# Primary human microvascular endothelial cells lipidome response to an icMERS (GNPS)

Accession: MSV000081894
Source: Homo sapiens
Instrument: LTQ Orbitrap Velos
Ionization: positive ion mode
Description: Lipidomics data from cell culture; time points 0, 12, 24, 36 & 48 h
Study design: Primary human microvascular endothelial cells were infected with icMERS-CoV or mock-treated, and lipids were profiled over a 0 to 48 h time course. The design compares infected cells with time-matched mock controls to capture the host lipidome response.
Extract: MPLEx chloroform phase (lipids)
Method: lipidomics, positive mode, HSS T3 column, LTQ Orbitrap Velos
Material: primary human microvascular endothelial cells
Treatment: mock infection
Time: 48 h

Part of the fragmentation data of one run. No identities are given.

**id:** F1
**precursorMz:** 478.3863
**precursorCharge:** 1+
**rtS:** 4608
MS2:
- 460.341 (100.0)
- 419.888 (26.6)
- 461.272 (25.2)
- 462.221 (14.1)
- 168.092 (10.4)
- 435.965 (9.9)
- 432.233 (9.8)
- 352.321 (8.3)
- 433.375 (8.0)
- 421.190 (7.7)

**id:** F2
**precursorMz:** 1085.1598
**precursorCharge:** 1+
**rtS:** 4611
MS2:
- 1050.142 (100.0)
- 1068.209 (26.4)
- 1067.298 (17.4)
- 1032.244 (13.7)
- 1011.174 (4.3)
- 992.290 (2.4)
- 761.033 (2.0)
- 1051.224 (1.3)
- 832.668 (1.2)
- 1066.624 (1.2)

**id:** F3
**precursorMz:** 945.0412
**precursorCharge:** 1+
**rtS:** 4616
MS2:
- 928.019 (100.0)
- 926.855 (9.1)
- 604.795 (1.4)
- 899.282 (1.3)
- 356.402 (1.2)
- 910.013 (1.1)

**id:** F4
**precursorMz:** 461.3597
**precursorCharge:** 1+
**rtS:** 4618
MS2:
- 303.124 (100.0)
- 289.120 (95.2)
- 141.104 (88.3)
- 155.166 (74.2)
- 307.243 (48.0)
- 99.123 (46.8)
- 85.121 (46.1)
- 321.307 (45.5)
- 149.118 (11.2)
- 288.113 (8.3)

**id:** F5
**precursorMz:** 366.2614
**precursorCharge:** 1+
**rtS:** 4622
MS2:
- 309.136 (100.0)
- 340.084 (34.8)
- 348.332 (15.3)
- 322.352 (13.2)
- 308.284 (12.3)
- 306.273 (6.9)
- 324.365 (6.2)
- 250.213 (5.9)
- 331.295 (4.3)
- 106.145 (4.3)

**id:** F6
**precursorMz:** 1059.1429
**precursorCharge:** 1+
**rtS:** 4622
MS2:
- 1059.148 (100.0)
- 201.128 (26.4)
- 537.911 (14.8)
- 655.766 (13.3)
- 659.322 (12.3)
- 189.170 (11.7)
- 299.929 (11.5)
- 1030.120 (10.8)
- 130.075 (10.6)
- 111.037 (10.3)

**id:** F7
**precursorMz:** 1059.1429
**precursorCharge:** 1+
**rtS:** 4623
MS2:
- 1042.294 (100.0)
- 1041.546 (10.6)
- 1024.350 (3.4)
- 1006.222 (1.5)

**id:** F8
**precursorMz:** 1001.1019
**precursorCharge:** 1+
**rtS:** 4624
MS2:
- 984.133 (100.0)
- 983.145 (42.8)
- 966.272 (15.4)
- 902.309 (8.3)
- 967.272 (6.8)
- 356.351 (6.4)
- 903.191 (6.1)
- 761.981 (5.0)
- 955.315 (4.0)
- 847.088 (3.1)

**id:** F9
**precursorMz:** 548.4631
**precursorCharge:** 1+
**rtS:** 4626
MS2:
- 490.331 (100.0)
- 311.148 (26.4)
- 252.880 (25.1)
- 403.428 (24.4)
- 293.348 (22.7)
- 173.058 (22.4)

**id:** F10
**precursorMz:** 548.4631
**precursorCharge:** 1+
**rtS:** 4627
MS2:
- 490.410 (100.0)
- 530.535 (83.8)
- 531.559 (55.8)
- 471.323 (13.3)
- 313.352 (10.2)
- 464.375 (10.1)
- 157.012 (9.3)
- 491.467 (9.2)
- 306.079 (9.0)
- 532.409 (8.2)

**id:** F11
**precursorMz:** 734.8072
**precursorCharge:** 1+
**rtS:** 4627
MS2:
- 328.356 (100.0)
- 356.387 (51.2)
- 184.073 (43.0)
- 734.812 (8.5)
- 338.377 (6.4)
- 310.346 (3.1)
- 366.408 (2.7)
- 300.324 (2.3)
- 580.633 (2.0)
- 370.403 (1.5)

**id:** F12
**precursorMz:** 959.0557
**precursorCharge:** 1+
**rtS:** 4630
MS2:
- 959.057 (100.0)
- 646.720 (10.3)
- 941.047 (4.3)
- 647.723 (3.5)
- 942.051 (2.9)
- 650.717 (0.8)

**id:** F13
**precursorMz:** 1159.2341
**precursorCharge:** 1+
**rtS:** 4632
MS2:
- 1141.365 (100.0)
- 1106.474 (63.8)
- 1121.360 (54.9)
- 1094.279 (47.7)
- 1076.312 (42.7)
- 1116.696 (38.2)
- 1120.266 (32.7)
- 1102.239 (29.8)
- 1142.300 (28.0)
- 1122.298 (26.9)

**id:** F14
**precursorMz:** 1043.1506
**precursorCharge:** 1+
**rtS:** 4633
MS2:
- 1025.125 (100.0)
- 1026.197 (51.7)
- 1008.174 (38.7)
- 687.804 (12.3)
- 1007.235 (10.9)
- 990.137 (6.8)
- 791.639 (6.7)
- 789.196 (5.5)
- 1009.314 (5.3)
- 997.311 (5.2)

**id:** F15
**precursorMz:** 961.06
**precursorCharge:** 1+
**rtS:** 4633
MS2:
- 647.722 (100.0)
- 961.065 (91.8)
- 646.720 (45.3)
- 942.049 (43.8)
- 648.726 (23.3)
- 943.053 (19.5)
- 352.392 (15.0)
- 651.719 (9.2)
- 353.396 (8.6)
- 633.707 (8.2)

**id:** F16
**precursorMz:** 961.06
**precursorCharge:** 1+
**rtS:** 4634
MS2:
- 944.175 (100.0)
- 943.302 (94.6)
- 942.248 (94.1)
- 647.896 (37.2)
- 648.915 (17.9)

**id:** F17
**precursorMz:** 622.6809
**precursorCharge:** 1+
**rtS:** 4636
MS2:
- 604.704 (100.0)
- 605.712 (44.4)

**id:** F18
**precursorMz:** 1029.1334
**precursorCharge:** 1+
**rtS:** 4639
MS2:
- 1012.094 (100.0)
- 1011.281 (65.5)
- 994.250 (8.6)
- 1009.874 (8.0)
- 968.960 (5.7)
- 997.363 (4.5)
- 680.742 (3.8)
- 300.253 (3.3)
- 993.081 (3.3)
- 283.189 (3.1)

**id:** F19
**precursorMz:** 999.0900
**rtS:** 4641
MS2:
- 982.158 (100.0)
- 981.134 (43.1)
- 964.155 (27.7)
- 901.060 (14.0)
- 955.206 (6.1)
- 859.065 (5.0)
- 873.001 (4.9)
- 941.197 (4.8)
- 963.032 (4.5)
- 730.762 (3.8)

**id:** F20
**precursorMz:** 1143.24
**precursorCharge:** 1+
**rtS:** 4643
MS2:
- 1125.339 (100.0)
- 1108.470 (29.1)
- 1126.555 (26.0)
- 1120.472 (20.8)
- 1067.445 (20.8)
- 1087.894 (17.3)
- 1090.420 (14.9)
- 981.449 (10.5)
- 1106.761 (10.0)
- 1139.023 (9.6)

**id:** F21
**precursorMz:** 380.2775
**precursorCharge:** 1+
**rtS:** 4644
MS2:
- 362.333 (100.0)
- 363.185 (62.7)
- 205.191 (25.2)
- 321.216 (23.3)
- 336.342 (22.0)
- 306.099 (19.3)
- 345.144 (16.5)
- 323.304 (13.4)
- 309.198 (13.3)
- 235.080 (13.0)

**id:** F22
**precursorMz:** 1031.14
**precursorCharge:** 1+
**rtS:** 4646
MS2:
- 298.186 (100.0)
- 792.478 (87.1)
- 581.208 (79.9)
- 916.359 (78.2)
- 746.369 (77.5)
- 282.157 (73.6)
- 575.192 (72.0)
- 148.810 (71.5)
- 981.194 (71.2)
- 263.902 (69.9)

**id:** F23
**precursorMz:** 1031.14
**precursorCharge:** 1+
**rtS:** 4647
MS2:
- 1014.085 (100.0)
- 1013.236 (47.2)
- 933.151 (11.2)
- 707.700 (10.9)
- 1001.002 (5.8)
- 1022.168 (5.1)
- 937.040 (4.9)
- 975.039 (4.5)
- 253.158 (4.1)
- 968.214 (3.9)

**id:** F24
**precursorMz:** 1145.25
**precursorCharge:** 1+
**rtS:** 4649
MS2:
- 1145.237 (100.0)
- 1127.244 (61.7)
- 1090.230 (15.7)
- 1128.274 (11.0)
- 892.462 (5.1)
- 1110.359 (5.0)
- 1033.618 (4.0)
- 978.795 (3.8)
- 1092.293 (3.7)
- 1102.304 (3.6)

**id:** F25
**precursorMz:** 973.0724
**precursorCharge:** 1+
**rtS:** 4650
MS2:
- 956.139 (100.0)
- 955.148 (79.3)
- 913.380 (13.0)
- 912.507 (12.8)
- 338.337 (11.5)
- 938.333 (9.7)
- 635.808 (9.4)
- 918.822 (9.4)
- 949.067 (9.4)
- 689.827 (8.9)

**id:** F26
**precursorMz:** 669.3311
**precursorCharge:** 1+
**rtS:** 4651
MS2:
- 652.211 (100.0)
- 295.344 (64.5)
- 552.720 (46.9)
- 340.051 (25.9)
- 650.648 (14.0)
- 277.310 (6.9)
- 653.363 (3.2)
- 283.225 (2.8)
- 538.656 (2.4)
- 613.486 (2.0)

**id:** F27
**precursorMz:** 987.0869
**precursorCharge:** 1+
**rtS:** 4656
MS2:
- 970.097 (100.0)
- 969.078 (27.3)
- 941.027 (7.0)
- 951.491 (5.7)
- 659.599 (5.4)
- 356.715 (5.4)
- 959.382 (5.2)
- 631.639 (4.7)
- 715.713 (4.4)
- 927.522 (3.8)

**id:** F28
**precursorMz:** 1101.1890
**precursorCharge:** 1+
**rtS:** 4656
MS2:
- 1101.204 (100.0)
- 201.127 (53.9)
- 464.383 (21.0)
- 1033.253 (19.7)
- 100.878 (17.3)
- 574.108 (17.3)
- 305.778 (15.9)
- 231.990 (15.4)
- 106.874 (15.3)
- 288.718 (15.1)

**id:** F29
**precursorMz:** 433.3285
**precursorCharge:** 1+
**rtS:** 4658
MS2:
- 275.149 (100.0)
- 289.157 (99.7)
- 141.161 (72.7)
- 127.077 (69.0)
- 85.098 (39.9)
- 293.261 (28.5)
- 149.013 (21.5)
- 307.301 (20.5)
- 415.450 (11.8)
- 321.023 (8.4)

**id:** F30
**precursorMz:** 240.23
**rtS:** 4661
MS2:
- 240.233 (100.0)
- 182.010 (55.9)
- 180.190 (54.0)
- 181.119 (47.3)
- 223.214 (36.9)
- 222.053 (32.6)
- 169.211 (32.4)
- 164.174 (27.1)
- 72.104 (24.8)
- 141.166 (16.8)

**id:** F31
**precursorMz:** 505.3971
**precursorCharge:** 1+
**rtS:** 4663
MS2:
- 487.538 (100.0)
- 488.467 (55.3)
- 497.063 (37.9)
- 445.498 (23.1)
- 393.470 (22.5)
- 446.286 (18.5)
- 478.507 (17.7)
- 489.159 (16.5)
- 398.119 (14.3)
- 462.705 (10.7)

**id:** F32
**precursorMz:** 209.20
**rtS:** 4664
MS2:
- 149.004 (100.0)
- 190.963 (77.9)
- 167.011 (41.5)
- 139.100 (11.3)

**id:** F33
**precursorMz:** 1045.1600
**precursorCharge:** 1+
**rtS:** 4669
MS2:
- 1027.318 (100.0)
- 1028.210 (83.2)
- 1010.179 (44.1)
- 1015.381 (34.1)
- 1011.301 (25.6)
- 793.777 (23.8)
- 985.322 (22.0)
- 769.544 (20.5)
- 895.828 (19.9)
- 1017.633 (19.8)

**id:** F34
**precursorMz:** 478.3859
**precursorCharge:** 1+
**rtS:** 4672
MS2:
- 461.424 (100.0)
- 460.368 (87.1)
- 420.350 (45.4)
- 433.327 (21.9)
- 314.355 (12.7)
- 421.380 (12.4)
- 422.161 (11.9)
- 170.124 (11.6)
- 393.155 (10.3)
- 341.275 (9.6)

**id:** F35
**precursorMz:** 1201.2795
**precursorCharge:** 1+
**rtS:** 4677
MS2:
- 1183.217 (100.0)
- 1136.370 (47.1)
- 1165.850 (45.4)
- 1184.240 (38.2)
- 1143.147 (37.2)
- 1163.515 (34.7)
- 1118.450 (29.9)
- 901.319 (21.9)
- 356.358 (21.4)
- 1141.953 (21.1)

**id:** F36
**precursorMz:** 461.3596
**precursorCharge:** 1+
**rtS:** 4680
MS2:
- 289.120 (100.0)
- 141.106 (84.6)
- 303.112 (82.6)
- 155.162 (67.3)
- 99.062 (45.8)
- 307.146 (42.9)
- 85.119 (38.9)
- 321.161 (33.6)
- 149.025 (11.8)
- 443.403 (7.0)

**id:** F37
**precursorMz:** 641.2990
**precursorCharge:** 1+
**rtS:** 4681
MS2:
- 624.157 (100.0)
- 267.234 (49.6)
- 339.956 (20.3)
- 622.678 (9.5)
- 524.632 (7.2)
- 249.287 (6.2)
- 581.700 (2.5)
- 313.386 (2.1)
- 606.630 (1.9)
- 556.859 (1.9)

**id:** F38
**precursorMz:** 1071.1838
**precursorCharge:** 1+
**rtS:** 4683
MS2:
- 1054.236 (100.0)
- 1053.165 (43.4)
- 1013.356 (9.9)
- 1036.132 (9.7)
- 370.421 (6.7)
- 1027.643 (6.2)
- 715.867 (5.3)
- 664.551 (4.9)
- 309.322 (4.6)
- 803.062 (4.2)

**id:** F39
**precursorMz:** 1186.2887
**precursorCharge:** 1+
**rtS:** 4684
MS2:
- 1169.449 (100.0)
- 1132.358 (27.8)
- 1170.501 (16.8)
- 1168.809 (12.9)
- 1138.342 (8.1)
- 1139.520 (7.9)
- 1157.213 (5.7)
- 1135.362 (5.6)
- 853.858 (5.2)
- 1151.458 (4.9)

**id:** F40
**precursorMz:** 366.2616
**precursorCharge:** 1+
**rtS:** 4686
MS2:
- 308.996 (100.0)
- 349.316 (34.6)
- 340.214 (32.7)
- 321.986 (31.6)
- 348.295 (30.2)
- 310.045 (9.3)
- 306.060 (9.1)
- 265.204 (4.1)
- 322.732 (3.9)
- 211.026 (3.9)

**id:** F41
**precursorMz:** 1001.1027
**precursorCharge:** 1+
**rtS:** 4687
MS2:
- 984.214 (100.0)
- 983.317 (40.9)
- 955.381 (8.3)
- 698.063 (5.9)
- 884.858 (5.0)
- 888.163 (4.9)
- 738.446 (4.4)
- 958.122 (4.2)
- 413.050 (3.9)
- 619.802 (3.5)

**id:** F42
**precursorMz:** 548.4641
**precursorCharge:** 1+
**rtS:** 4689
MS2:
- 490.478 (100.0)
- 530.452 (82.0)
- 531.439 (76.1)
- 540.727 (14.2)
- 512.404 (13.2)
- 418.465 (12.5)
- 532.355 (11.8)
- 447.545 (11.6)
- 488.541 (10.5)
- 353.325 (10.0)

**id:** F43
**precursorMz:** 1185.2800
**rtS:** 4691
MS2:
- 1185.276 (100.0)
- 1167.401 (29.9)
- 1168.298 (22.7)
- 1130.127 (14.0)
- 1150.527 (8.3)
- 1109.487 (7.9)
- 1132.297 (7.0)
- 1129.164 (4.7)
- 964.777 (4.4)
- 1149.295 (4.2)

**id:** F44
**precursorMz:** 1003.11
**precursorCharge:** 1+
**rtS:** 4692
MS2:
- 986.090 (100.0)
- 985.160 (52.3)
- 575.538 (11.9)
- 943.884 (11.3)
- 668.811 (9.7)
- 974.193 (8.9)
- 975.442 (7.6)
- 506.355 (7.2)
- 964.213 (7.2)
- 967.142 (6.6)

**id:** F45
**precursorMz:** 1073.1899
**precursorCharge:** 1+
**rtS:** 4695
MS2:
- 1056.246 (100.0)
- 1055.392 (48.6)
- 1010.541 (17.1)
- 1054.427 (16.7)
- 609.664 (10.0)
- 492.523 (9.4)
- 1037.133 (8.0)
- 1034.459 (7.2)
- 1039.407 (7.0)
- 924.214 (6.9)

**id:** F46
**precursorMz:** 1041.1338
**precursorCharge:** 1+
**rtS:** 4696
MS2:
- 1024.176 (100.0)
- 1023.233 (62.5)
- 1006.194 (20.9)
- 943.359 (15.9)
- 1012.467 (10.7)
- 772.166 (7.8)
- 983.198 (7.5)
- 985.054 (7.4)
- 603.710 (5.9)
- 772.870 (5.9)

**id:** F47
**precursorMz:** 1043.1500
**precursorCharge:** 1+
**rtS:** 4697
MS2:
- 1026.271 (100.0)
- 1025.470 (44.7)
- 1008.310 (22.5)
- 1007.399 (10.0)
- 505.440 (9.2)
- 886.813 (7.9)
- 547.599 (6.3)
- 557.536 (5.6)
- 997.329 (5.3)
- 715.908 (4.3)

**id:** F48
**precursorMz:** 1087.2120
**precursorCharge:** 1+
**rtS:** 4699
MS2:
- 1069.170 (100.0)
- 1070.124 (96.8)
- 1051.679 (14.3)
- 1052.491 (14.0)
- 1045.368 (13.7)
- 973.941 (12.6)
- 962.335 (11.2)
- 241.093 (8.8)
- 1055.301 (8.4)
- 476.274 (8.3)

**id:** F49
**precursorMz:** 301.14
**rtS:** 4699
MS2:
- 301.140 (100.0)
- 240.232 (7.8)
- 282.313 (1.6)
- 245.076 (1.5)
- 265.995 (1.1)
- 113.894 (0.9)

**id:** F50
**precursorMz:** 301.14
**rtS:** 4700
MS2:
- 240.292 (100.0)
- 283.056 (85.3)
- 245.243 (33.1)
- 259.097 (30.6)
- 255.272 (19.1)
- 241.163 (15.3)
- 238.255 (14.2)
- 215.126 (9.7)
- 227.143 (9.5)
- 242.092 (8.9)

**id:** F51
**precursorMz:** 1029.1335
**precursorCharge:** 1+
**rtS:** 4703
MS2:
- 1012.296 (100.0)
- 1011.303 (29.6)
- 999.033 (7.3)
- 658.865 (3.2)
- 309.353 (2.6)
- 969.316 (2.4)
- 237.199 (2.2)
- 805.324 (2.2)
- 964.050 (2.2)
- 655.482 (2.0)

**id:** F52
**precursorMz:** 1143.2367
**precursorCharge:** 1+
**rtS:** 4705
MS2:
- 1126.398 (100.0)
- 1125.477 (16.7)
- 594.751 (1.9)
- 1071.466 (1.9)
- 1045.394 (1.8)
- 892.031 (1.8)
- 887.275 (1.6)
- 1097.364 (1.6)
- 1059.475 (1.6)
- 967.011 (1.5)

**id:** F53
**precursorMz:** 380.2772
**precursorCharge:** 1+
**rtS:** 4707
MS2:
- 362.299 (100.0)
- 363.349 (83.0)
- 320.252 (33.8)
- 102.107 (24.6)
- 321.083 (22.0)
- 293.119 (15.6)
- 226.171 (14.5)
- 306.350 (14.2)
- 344.368 (14.0)
- 212.077 (13.2)

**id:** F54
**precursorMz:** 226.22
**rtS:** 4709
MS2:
- 208.251 (100.0)
- 166.135 (55.5)
- 169.204 (53.0)
- 209.250 (48.0)
- 141.177 (18.5)
- 155.155 (15.0)
- 168.163 (13.4)
- 185.063 (13.0)
- 152.109 (13.0)
- 186.106 (12.5)

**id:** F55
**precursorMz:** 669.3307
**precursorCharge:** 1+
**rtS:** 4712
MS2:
- 652.193 (100.0)
- 295.283 (58.4)
- 552.675 (42.5)
- 340.081 (22.4)
- 650.861 (10.2)
- 277.279 (6.4)
- 611.587 (5.7)
- 649.672 (3.2)
- 181.029 (2.8)
- 550.965 (2.3)

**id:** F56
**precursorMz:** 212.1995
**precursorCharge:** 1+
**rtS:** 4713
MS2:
- 194.246 (100.0)
- 152.143 (94.9)
- 141.171 (78.5)
- 58.051 (77.5)
- 166.215 (75.2)
- 123.100 (52.5)
- 195.243 (41.5)
- 124.160 (16.1)
- 153.084 (15.5)
- 169.130 (15.2)

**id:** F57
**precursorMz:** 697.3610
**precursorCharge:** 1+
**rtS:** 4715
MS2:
- 323.346 (100.0)
- 680.419 (65.3)
- 580.791 (31.4)
- 679.771 (29.1)
- 340.077 (19.7)
- 305.367 (17.2)
- 678.906 (17.0)
- 552.816 (7.0)
- 639.577 (6.3)
- 638.627 (5.1)

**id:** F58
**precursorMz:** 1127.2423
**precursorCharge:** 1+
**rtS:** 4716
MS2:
- 1110.398 (100.0)
- 1109.344 (86.7)
- 1091.347 (36.9)
- 1092.367 (29.6)
- 1069.656 (9.6)
- 1108.422 (5.8)
- 1089.716 (5.7)
- 785.109 (5.7)
- 769.804 (5.7)
- 1071.303 (5.4)

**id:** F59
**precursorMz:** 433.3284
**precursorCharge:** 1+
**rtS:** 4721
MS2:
- 289.134 (100.0)
- 275.121 (88.3)
- 127.142 (58.9)
- 85.109 (44.1)
- 293.158 (27.5)
- 307.176 (25.9)
- 148.957 (18.7)
- 99.108 (13.6)
- 416.371 (10.2)
- 321.070 (8.6)

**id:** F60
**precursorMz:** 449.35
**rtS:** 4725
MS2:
- 291.212 (100.0)
- 290.174 (82.6)
- 141.132 (64.3)
- 142.128 (63.1)
- 289.106 (32.3)
- 431.487 (30.3)
- 85.103 (24.4)
- 308.267 (19.6)
- 309.282 (19.3)
- 99.113 (18.3)

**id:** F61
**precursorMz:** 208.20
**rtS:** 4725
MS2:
- 100.112 (100.0)
- 182.190 (79.5)

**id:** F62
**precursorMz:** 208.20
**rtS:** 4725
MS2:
- 182.223 (100.0)
- 149.056 (98.0)
- 180.191 (52.1)
- 166.938 (48.9)
- 139.077 (35.9)
- 148.152 (14.6)
- 140.004 (9.5)
- 124.144 (8.4)
- 151.018 (8.1)

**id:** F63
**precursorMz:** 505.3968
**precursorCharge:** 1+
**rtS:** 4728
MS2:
- 487.511 (100.0)
- 488.494 (35.6)
- 447.352 (34.0)
- 497.337 (27.6)
- 446.274 (25.4)
- 393.291 (22.3)
- 489.313 (19.3)
- 449.468 (17.7)
- 245.221 (17.2)
- 466.263 (15.3)

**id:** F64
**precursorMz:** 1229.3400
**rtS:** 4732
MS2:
- 1211.435 (100.0)
- 1174.322 (12.8)
- 1193.477 (7.7)
- 1212.587 (5.5)
- 1103.198 (5.3)
- 1180.374 (5.2)
- 1194.377 (4.0)
- 1213.321 (3.4)
- 767.495 (3.0)
- 1119.577 (2.8)

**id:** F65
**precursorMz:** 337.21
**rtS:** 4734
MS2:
- 319.379 (100.0)
- 237.296 (36.1)
- 320.199 (33.8)
- 151.163 (26.0)
- 277.190 (18.4)
- 231.238 (13.1)
- 209.244 (12.0)
- 267.180 (11.9)
- 253.213 (9.9)
- 280.170 (8.2)

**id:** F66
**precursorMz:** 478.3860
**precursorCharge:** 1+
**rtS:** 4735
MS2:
- 419.850 (100.0)
- 360.838 (34.0)
- 167.993 (29.5)
- 102.127 (22.5)
- 322.914 (19.9)
- 304.902 (17.3)
- 263.899 (7.5)
- 256.017 (6.2)
- 189.188 (5.9)
- 265.145 (5.2)

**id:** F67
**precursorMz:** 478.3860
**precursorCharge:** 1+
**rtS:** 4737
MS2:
- 460.227 (100.0)
- 461.213 (79.2)
- 168.086 (20.1)
- 420.011 (12.1)
- 123.140 (10.9)
- 211.089 (10.9)
- 469.269 (10.0)
- 406.321 (7.4)
- 433.422 (7.1)
- 462.264 (7.0)

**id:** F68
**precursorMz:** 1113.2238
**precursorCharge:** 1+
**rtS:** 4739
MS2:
- 1096.259 (100.0)
- 1095.201 (43.4)
- 1078.403 (19.3)
- 605.643 (12.1)
- 1093.003 (8.0)
- 1083.480 (7.7)
- 1076.866 (5.1)
- 790.948 (4.8)
- 964.016 (4.8)
- 1053.437 (4.7)

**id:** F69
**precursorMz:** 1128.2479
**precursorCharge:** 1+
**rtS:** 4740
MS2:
- 1112.294 (100.0)
- 1111.400 (69.2)
- 1072.809 (13.2)
- 1097.459 (12.4)
- 896.255 (11.7)
- 1091.471 (11.4)
- 1083.358 (10.0)
- 1093.007 (10.0)
- 1120.636 (8.7)
- 614.801 (8.5)

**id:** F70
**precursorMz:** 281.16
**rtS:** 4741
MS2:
- 151.028 (100.0)
- 150.026 (84.5)
- 149.022 (64.8)
- 281.160 (19.9)
- 164.131 (17.0)
- 105.924 (15.0)
- 138.141 (14.6)
- 172.063 (14.3)
- 137.899 (12.8)
- 255.877 (12.7)

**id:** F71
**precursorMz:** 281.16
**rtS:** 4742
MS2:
- 207.120 (100.0)
- 206.151 (40.3)
- 205.117 (23.4)
- 263.254 (18.9)
- 151.038 (15.2)
- 149.044 (13.2)
- 150.090 (8.3)
- 264.168 (6.0)
- 265.298 (3.8)
- 235.294 (3.1)

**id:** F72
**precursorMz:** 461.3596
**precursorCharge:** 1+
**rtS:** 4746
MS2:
- 289.074 (100.0)
- 303.130 (79.2)
- 141.096 (76.8)
- 155.123 (53.7)
- 99.076 (43.3)
- 307.166 (39.4)
- 85.116 (36.1)
- 321.174 (27.9)
- 149.005 (8.3)
- 113.146 (4.3)

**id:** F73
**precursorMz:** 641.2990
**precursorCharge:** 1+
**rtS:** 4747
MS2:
- 624.163 (100.0)
- 267.274 (57.3)
- 339.945 (27.1)
- 524.750 (12.4)
- 622.998 (11.1)
- 614.378 (4.2)
- 583.592 (4.1)
- 249.295 (3.1)
- 311.202 (2.5)
- 620.937 (2.5)

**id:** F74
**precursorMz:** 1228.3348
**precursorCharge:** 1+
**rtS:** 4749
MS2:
- 1211.421 (100.0)
- 1210.535 (69.6)
- 1193.584 (31.4)
- 1226.318 (20.2)
- 1175.433 (17.6)
- 1168.323 (12.1)
- 905.960 (10.5)
- 1157.376 (9.9)
- 1042.387 (9.8)
- 1212.144 (9.4)

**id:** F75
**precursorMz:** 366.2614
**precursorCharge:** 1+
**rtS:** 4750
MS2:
- 309.060 (100.0)
- 349.381 (70.1)
- 340.193 (49.8)
- 348.207 (39.0)
- 322.391 (31.3)
- 282.189 (12.3)
- 330.746 (9.1)
- 331.730 (9.1)
- 339.273 (7.6)
- 239.116 (5.7)

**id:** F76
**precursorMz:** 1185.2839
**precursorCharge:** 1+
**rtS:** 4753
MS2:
- 1168.260 (100.0)
- 1185.287 (32.2)
- 1080.373 (2.1)
- 467.545 (1.5)
- 1072.419 (1.4)
- 704.588 (1.2)
- 1142.601 (1.1)
- 831.169 (1.1)
- 1003.586 (1.0)

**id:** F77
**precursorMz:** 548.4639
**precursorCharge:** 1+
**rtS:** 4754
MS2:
- 490.437 (100.0)
- 530.601 (58.5)
- 531.613 (49.2)
- 475.557 (19.3)
- 532.502 (11.4)
- 488.507 (10.6)
- 408.868 (8.6)
- 540.578 (7.8)
- 491.435 (7.5)
- 461.418 (5.5)

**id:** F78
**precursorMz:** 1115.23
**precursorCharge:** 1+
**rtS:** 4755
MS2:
- 1098.159 (100.0)
- 1097.126 (31.2)
- 1098.926 (8.3)
- 1095.912 (7.0)
- 1069.298 (6.2)
- 1109.970 (4.9)
- 1067.341 (4.0)
- 1059.712 (3.5)
- 286.306 (3.4)
- 585.981 (3.4)

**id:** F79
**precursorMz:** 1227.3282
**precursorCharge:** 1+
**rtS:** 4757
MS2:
- 1227.312 (100.0)
- 1210.402 (73.2)
- 1209.337 (31.6)
- 1192.414 (17.4)
- 1167.296 (9.2)
- 1168.345 (8.3)
- 1171.422 (6.4)
- 1186.299 (5.9)
- 311.387 (5.5)
- 1172.278 (5.1)

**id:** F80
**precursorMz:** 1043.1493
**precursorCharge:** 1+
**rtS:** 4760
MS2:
- 1026.205 (100.0)
- 1025.270 (57.3)
- 913.180 (16.0)
- 1009.350 (6.6)
- 949.018 (5.6)
- 1008.564 (4.8)
- 749.167 (4.3)
- 590.276 (4.3)
- 930.051 (4.2)
- 983.172 (4.2)

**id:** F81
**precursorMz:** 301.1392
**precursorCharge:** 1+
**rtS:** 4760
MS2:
- 301.140 (100.0)
- 240.231 (9.8)
- 282.314 (2.8)
- 245.078 (2.8)
- 277.825 (1.6)
- 107.051 (1.3)
- 101.888 (1.3)
- 220.959 (1.2)
- 182.218 (1.0)
- 237.234 (1.0)

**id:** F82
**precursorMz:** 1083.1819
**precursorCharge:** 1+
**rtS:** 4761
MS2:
- 1083.183 (100.0)
- 184.072 (10.3)
- 164.137 (6.6)
- 843.430 (6.1)
- 284.231 (6.0)
- 440.289 (5.9)
- 541.622 (5.7)
- 439.028 (5.7)
- 220.827 (5.7)
- 335.103 (5.6)

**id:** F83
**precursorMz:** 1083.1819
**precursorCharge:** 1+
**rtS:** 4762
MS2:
- 1066.233 (100.0)
- 1065.077 (67.4)
- 1048.081 (31.0)
- 1047.053 (10.5)
- 813.857 (8.2)
- 968.061 (6.6)
- 1035.288 (6.3)
- 1039.161 (6.3)
- 1009.215 (6.2)
- 743.867 (6.1)

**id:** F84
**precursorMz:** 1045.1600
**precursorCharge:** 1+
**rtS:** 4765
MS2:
- 1028.276 (100.0)
- 1027.244 (63.8)
- 1005.223 (15.2)
- 1009.279 (14.3)
- 999.449 (11.7)
- 1007.333 (9.3)
- 719.174 (8.1)
- 987.121 (7.5)
- 1008.441 (6.4)
- 424.417 (6.4)

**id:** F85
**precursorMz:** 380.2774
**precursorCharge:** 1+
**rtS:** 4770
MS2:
- 362.239 (100.0)
- 363.163 (54.7)
- 241.168 (44.2)
- 344.253 (32.9)
- 322.179 (28.6)
- 330.834 (27.0)
- 321.295 (23.7)
- 352.368 (22.2)
- 338.911 (20.6)
- 292.183 (11.3)

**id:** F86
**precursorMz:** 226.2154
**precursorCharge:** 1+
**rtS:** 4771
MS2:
- 208.187 (100.0)
- 166.134 (81.3)
- 180.157 (71.9)
- 209.171 (56.1)
- 141.151 (43.9)
- 167.171 (29.2)
- 58.012 (19.6)
- 185.066 (18.2)
- 168.182 (16.8)
- 140.136 (13.9)

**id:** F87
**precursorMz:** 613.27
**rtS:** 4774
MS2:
- 596.181 (100.0)
- 239.216 (43.2)
- 340.094 (18.5)
- 594.569 (11.2)
- 358.247 (8.7)
- 553.759 (6.8)
- 356.102 (6.6)
- 357.165 (5.6)
- 578.787 (5.5)
- 284.152 (5.2)

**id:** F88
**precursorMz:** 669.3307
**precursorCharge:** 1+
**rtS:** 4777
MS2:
- 652.164 (100.0)
- 295.264 (63.8)
- 552.731 (41.7)
- 340.111 (19.7)
- 277.324 (9.9)
- 650.734 (8.1)
- 538.857 (4.0)
- 611.684 (3.6)
- 652.841 (3.4)
- 311.311 (3.2)

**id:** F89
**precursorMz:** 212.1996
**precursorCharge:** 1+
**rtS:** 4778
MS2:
- 194.229 (100.0)
- 152.170 (74.0)
- 166.131 (73.1)
- 195.215 (72.1)
- 58.080 (39.2)
- 169.030 (33.9)
- 124.095 (31.9)
- 170.826 (19.1)
- 180.188 (18.5)
- 154.120 (13.9)

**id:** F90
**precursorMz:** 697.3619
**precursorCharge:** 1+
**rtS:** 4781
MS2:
- 323.349 (100.0)
- 680.416 (87.5)
- 678.942 (33.1)
- 679.746 (27.4)
- 340.088 (26.9)
- 580.815 (26.7)
- 552.755 (10.5)
- 311.319 (6.8)
- 668.490 (5.2)
- 193.111 (5.1)

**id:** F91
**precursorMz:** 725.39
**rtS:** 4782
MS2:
- 608.791 (100.0)
- 351.356 (65.2)
- 708.623 (50.2)
- 707.741 (42.4)
- 364.312 (29.8)
- 365.358 (23.5)
- 340.061 (14.9)
- 666.556 (12.7)
- 580.786 (10.0)
- 627.663 (8.8)

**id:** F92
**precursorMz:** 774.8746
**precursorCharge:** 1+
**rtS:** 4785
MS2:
- 774.876 (100.0)
- 775.162 (0.7)
- 775.228 (0.6)
- 774.575 (0.6)
- 774.637 (0.6)
- 775.293 (0.6)
- 774.511 (0.6)
- 775.095 (0.6)
- 775.359 (0.5)
- 774.444 (0.5)

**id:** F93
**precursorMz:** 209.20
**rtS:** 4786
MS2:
- 149.051 (100.0)
- 191.059 (87.5)
- 167.110 (46.4)
- 139.179 (10.9)
- 189.899 (2.5)
- 192.090 (1.4)
- 167.931 (1.1)
- 153.201 (1.0)

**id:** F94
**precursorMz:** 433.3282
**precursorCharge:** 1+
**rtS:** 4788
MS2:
- 289.160 (100.0)
- 275.117 (79.6)
- 141.101 (78.2)
- 85.106 (37.0)
- 307.200 (24.5)
- 293.111 (22.6)
- 149.059 (19.3)
- 320.901 (9.9)
- 274.231 (7.6)
- 416.357 (6.6)

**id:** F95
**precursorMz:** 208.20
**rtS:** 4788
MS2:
- 100.112 (100.0)
- 182.189 (98.3)
- 162.017 (41.6)

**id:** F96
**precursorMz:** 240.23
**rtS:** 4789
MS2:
- 194.154 (100.0)
- 182.023 (74.9)
- 181.141 (62.3)
- 222.276 (52.2)
- 141.157 (38.5)
- 183.233 (34.5)
- 169.217 (28.6)
- 72.049 (17.2)
- 155.173 (17.1)
- 142.084 (16.7)

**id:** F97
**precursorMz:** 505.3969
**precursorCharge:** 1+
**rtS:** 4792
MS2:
- 487.473 (100.0)
- 488.235 (48.3)
- 393.396 (47.3)
- 447.487 (21.5)
- 395.337 (13.2)
- 446.545 (11.8)
- 445.305 (10.9)
- 374.217 (10.5)
- 294.343 (10.3)
- 456.044 (10.1)

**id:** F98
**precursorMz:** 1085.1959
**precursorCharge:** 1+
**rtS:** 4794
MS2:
- 1068.235 (100.0)
- 1067.294 (60.6)
- 300.901 (10.6)
- 911.183 (8.1)
- 338.376 (7.6)
- 970.109 (7.5)
- 802.023 (7.5)
- 504.579 (7.2)
- 972.088 (7.2)
- 703.650 (7.1)

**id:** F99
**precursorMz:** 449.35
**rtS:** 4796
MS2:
- 290.199 (100.0)
- 291.203 (81.9)
- 141.118 (76.8)
- 142.172 (58.1)
- 309.229 (41.2)
- 289.088 (31.0)
- 308.232 (24.6)
- 431.420 (23.0)
- 393.177 (9.0)
- 149.097 (8.5)

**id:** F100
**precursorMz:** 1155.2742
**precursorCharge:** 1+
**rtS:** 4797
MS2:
- 1137.362 (100.0)
- 1138.308 (58.3)
- 1095.224 (49.9)
- 578.267 (26.9)
- 928.971 (22.8)
- 1130.386 (21.8)
- 872.595 (20.9)
- 871.661 (19.2)
- 711.744 (18.5)
- 1119.646 (17.6)

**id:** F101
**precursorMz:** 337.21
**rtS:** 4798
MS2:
- 319.358 (100.0)
- 263.271 (50.7)
- 191.177 (44.5)
- 276.288 (38.0)
- 320.391 (34.5)
- 201.164 (22.6)
- 83.079 (17.9)
- 133.130 (17.7)
- 193.173 (14.3)
- 295.298 (14.3)

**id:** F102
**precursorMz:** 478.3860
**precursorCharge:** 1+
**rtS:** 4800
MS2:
- 419.850 (100.0)
- 360.838 (36.3)
- 167.993 (27.5)
- 304.903 (22.5)
- 102.127 (21.0)
- 322.913 (16.6)
- 263.902 (7.2)
- 114.150 (5.1)
- 359.816 (4.5)
- 141.833 (4.5)

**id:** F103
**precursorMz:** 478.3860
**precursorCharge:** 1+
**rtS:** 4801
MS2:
- 460.290 (100.0)
- 461.201 (32.5)
- 420.207 (16.0)
- 418.439 (15.3)
- 419.223 (12.5)
- 462.435 (8.7)
- 296.219 (7.8)
- 348.260 (7.5)
- 394.383 (7.2)
- 102.137 (7.1)

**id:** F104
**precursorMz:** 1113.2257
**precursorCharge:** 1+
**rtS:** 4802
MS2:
- 1096.169 (100.0)
- 1095.205 (29.6)
- 605.748 (23.6)
- 265.274 (6.3)
- 959.164 (6.0)
- 813.970 (6.0)
- 1064.523 (5.8)
- 421.169 (5.2)
- 958.201 (5.1)
- 1078.367 (4.8)

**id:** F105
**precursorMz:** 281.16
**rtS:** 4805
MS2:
- 150.026 (100.0)
- 151.027 (84.0)
- 149.023 (62.2)
- 235.055 (14.0)
- 281.156 (13.6)

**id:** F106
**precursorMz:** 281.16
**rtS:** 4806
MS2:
- 207.077 (100.0)
- 206.149 (45.8)
- 205.136 (21.0)
- 151.055 (17.8)
- 263.217 (13.2)
- 150.041 (12.4)
- 264.290 (9.1)
- 149.131 (7.5)
- 235.276 (2.8)
- 196.249 (2.6)

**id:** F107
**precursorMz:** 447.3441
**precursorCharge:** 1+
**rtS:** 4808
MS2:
- 289.060 (100.0)
- 141.086 (82.5)
- 307.176 (31.1)
- 85.096 (23.8)
- 99.095 (20.9)
- 149.001 (6.7)
- 83.095 (2.4)
- 286.880 (1.2)
- 167.071 (1.1)

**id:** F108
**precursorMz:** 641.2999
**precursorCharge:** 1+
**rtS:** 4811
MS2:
- 624.188 (100.0)
- 267.232 (41.6)
- 340.124 (12.7)
- 524.782 (9.4)
- 622.915 (7.2)
- 583.749 (3.2)
- 606.563 (3.1)
- 249.271 (2.5)
- 510.586 (2.3)
- 384.456 (2.3)

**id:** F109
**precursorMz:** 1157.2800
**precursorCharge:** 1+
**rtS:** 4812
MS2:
- 1139.707 (100.0)
- 943.205 (44.3)
- 1097.266 (30.6)
- 874.393 (26.5)
- 529.066 (24.1)
- 764.770 (23.3)
- 1140.510 (20.1)
- 1058.997 (19.9)
- 1015.057 (18.0)
- 1010.890 (17.9)

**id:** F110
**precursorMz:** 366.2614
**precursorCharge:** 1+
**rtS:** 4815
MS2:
- 308.940 (100.0)
- 349.412 (61.9)
- 348.280 (60.3)
- 340.132 (43.8)
- 322.344 (32.4)
- 350.334 (11.6)
- 321.369 (10.6)
- 197.204 (10.3)
- 310.170 (7.7)
- 177.175 (7.1)

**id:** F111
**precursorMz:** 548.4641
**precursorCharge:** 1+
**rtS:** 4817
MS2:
- 531.363 (100.0)
- 490.422 (77.8)
- 530.478 (70.9)
- 491.369 (34.6)
- 489.785 (24.8)
- 461.351 (22.2)
- 385.386 (21.6)
- 532.254 (20.7)
- 504.278 (20.1)
- 381.136 (19.8)

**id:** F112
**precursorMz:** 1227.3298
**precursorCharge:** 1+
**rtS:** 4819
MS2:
- 1210.338 (100.0)
- 1227.343 (26.0)
- 904.407 (1.4)
- 1211.393 (1.3)
- 1191.547 (1.3)
- 1182.982 (1.3)
- 1195.051 (1.1)
- 1219.375 (1.1)
- 1122.004 (1.1)
- 1166.996 (1.0)

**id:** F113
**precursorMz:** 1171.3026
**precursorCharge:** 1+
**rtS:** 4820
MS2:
- 1153.506 (100.0)
- 919.703 (67.6)
- 1169.299 (35.9)
- 415.156 (35.3)
- 1030.135 (32.7)
- 937.625 (30.8)
- 643.379 (27.6)
- 1036.390 (25.6)
- 859.033 (25.4)
- 1151.469 (23.8)

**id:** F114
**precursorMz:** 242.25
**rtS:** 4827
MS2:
- 182.031 (100.0)
- 143.174 (47.6)
- 183.147 (41.1)
- 196.195 (39.0)
- 200.173 (8.4)
- 142.052 (8.3)
- 172.164 (7.2)
- 169.018 (6.1)
- 164.005 (5.6)
- 155.951 (3.9)

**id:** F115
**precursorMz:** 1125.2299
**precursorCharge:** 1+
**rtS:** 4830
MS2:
- 1125.237 (100.0)
- 1108.250 (67.4)
- 1107.194 (37.8)
- 1090.462 (25.5)
- 995.800 (11.8)
- 1098.508 (10.5)
- 1065.781 (10.4)
- 857.224 (9.6)
- 894.112 (8.5)
- 1089.275 (8.4)

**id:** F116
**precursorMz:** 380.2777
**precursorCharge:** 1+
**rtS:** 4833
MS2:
- 362.176 (100.0)
- 363.342 (67.8)
- 321.079 (36.3)
- 320.179 (27.4)
- 324.371 (14.8)
- 291.003 (10.0)
- 335.679 (10.0)
- 322.936 (8.9)
- 305.318 (8.8)
- 347.403 (8.3)

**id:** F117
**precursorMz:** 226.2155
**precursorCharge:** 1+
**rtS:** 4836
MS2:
- 208.217 (100.0)
- 180.075 (78.2)
- 166.148 (55.1)
- 100.137 (36.6)
- 209.260 (36.6)
- 169.181 (30.3)
- 193.217 (22.9)
- 164.812 (22.1)
- 138.022 (16.7)
- 58.018 (16.1)

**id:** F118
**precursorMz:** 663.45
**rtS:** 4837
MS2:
- 607.457 (100.0)
- 551.375 (13.6)
- 646.770 (12.5)
